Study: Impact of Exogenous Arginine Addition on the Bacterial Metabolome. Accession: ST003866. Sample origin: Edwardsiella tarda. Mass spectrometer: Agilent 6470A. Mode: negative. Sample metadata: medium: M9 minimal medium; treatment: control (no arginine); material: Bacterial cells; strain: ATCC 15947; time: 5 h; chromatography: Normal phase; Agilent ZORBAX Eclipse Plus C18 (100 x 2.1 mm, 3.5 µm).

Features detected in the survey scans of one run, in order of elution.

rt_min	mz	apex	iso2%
8.88	227.2665	2.0e6	-
8.88	475.2064	2.0e6	-
8.88	101.8046	9.9e5	-
8.88	115.9428	6.1e5	-
8.89	694.3182	4.4e6	-
8.89	127.0135	1.6e6	-
8.89	505.2800	1.6e6	-
8.89	378.9183	1.3e6	-
8.89	178.9621	9.3e5	-
8.89	559.2847	8.1e5	-
8.90	117.9272	4.1e6	-
8.90	605.2854	7.5e5	-
8.90	635.2608	6.3e5	-
8.90	221.9461	5.6e5	-
8.91	517.3046	1.9e6	-
8.91	113.9875	1.1e6	-
8.91	788.3833	8.1e5	-
8.91	565.2889	5.6e5	-
8.91	834.4901	2.0e6	-
8.91	241.2165	1.7e6	-
8.91	227.2611	1.1e6	-
8.91	446.9061	8.4e5	-
8.91	514.8910	7.9e5	-
8.91	653.4051	5.5e5	-
8.92	506.2485	4.4e6	-
8.92	384.9345	4.2e6	-
8.92	566.3101	1.6e6	-
8.92	588.8973	1.3e6	-
8.92	664.3084	9.0e5	-
8.92	109.5654	8.5e5	-
8.92	656.8858	6.4e5	-
8.93	180.9718	5.1e6	-
8.93	580.3256	4.7e6	-
8.93	242.9427	2.4e6	-
8.93	129.9744	1.9e6	-
8.93	609.3161	1.0e6	-
8.93	574.2379	7.1e5	-
8.94	226.9652	1.2e6	-
8.94	524.2996	6.6e5	-
8.95	592.3249	2.3e6	-
8.95	158.9773	1.6e6	-
8.95	310.9305	1.3e6	-
8.95	551.3103	1.3e6	-
8.95	505.7808	1.0e6	-
8.95	160.9754	9.8e5	-
8.95	173.9251	6.8e5	-
8.95	599.3207	6.1e5	-
8.95	115.8970	5.9e5	-
8.95	521.2982	3.6e6	-
8.95	512.2888	2.2e6	-
8.95	198.9306	1.5e6	-
8.95	617.2313	7.9e5	-
8.95	451.2469	7.3e5	-
8.95	102.9554	6.4e5	-
8.96	603.3414	2.9e6	-
8.96	449.2299	7.6e5	-
8.97	120.5649	1.3e6	-
8.97	130.9154	6.6e5	-
8.97	108.7677	6.1e5	-
8.98	120.3141	5.0e6	-
8.98	395.2772	4.6e6	-
8.98	469.2568	2.8e6	-
8.98	536.2622	2.4e6	-
8.98	668.2408	1.9e6	-
8.98	950.4767	8.4e5	-
8.98	267.1514	6.8e5	-
8.99	600.2528	4.1e6	-
8.99	877.4865	2.7e6	-
8.99	120.3168	1.9e6	-
8.99	579.3040	1.6e6	-
8.99	484.4301	1.4e6	-
8.99	485.2768	1.1e6	-
8.99	227.2640	1.1e6	-
8.99	120.5674	8.2e5	-
9.00	167.0102	5.0e6	-
9.00	946.5426	4.0e6	-
9.00	117.9349	8.8e5	-
9.01	951.5462	5.5e6	-
9.01	1325.7915	3.6e6	-
9.01	134.8933	2.1e6	-
9.01	393.8745	1.6e6	-
9.01	398.5920	1.4e6	-
9.01	107.0283	8.1e5	-
9.01	341.2334	7.7e5	-
9.01	476.2767	5.5e6	-
9.01	464.3609	4.2e6	-
9.01	106.9175	2.6e6	-
9.02	529.3022	4.3e6	-
9.02	509.2514	2.1e6	-
9.02	215.1268	9.1e5	-
9.03	1397.8573	2.2e6	-
9.03	584.3188	1.7e6	-
9.04	462.2983	4.5e6	-
9.04	116.3228	4.4e6	-
9.04	116.3242	2.4e6	-
9.04	562.2081	2.0e6	-
9.04	268.5424	1.5e6	-
9.04	477.2804	1.5e6	-
9.04	140.0105	9.2e5	-
9.04	421.0659	5.4e6	-
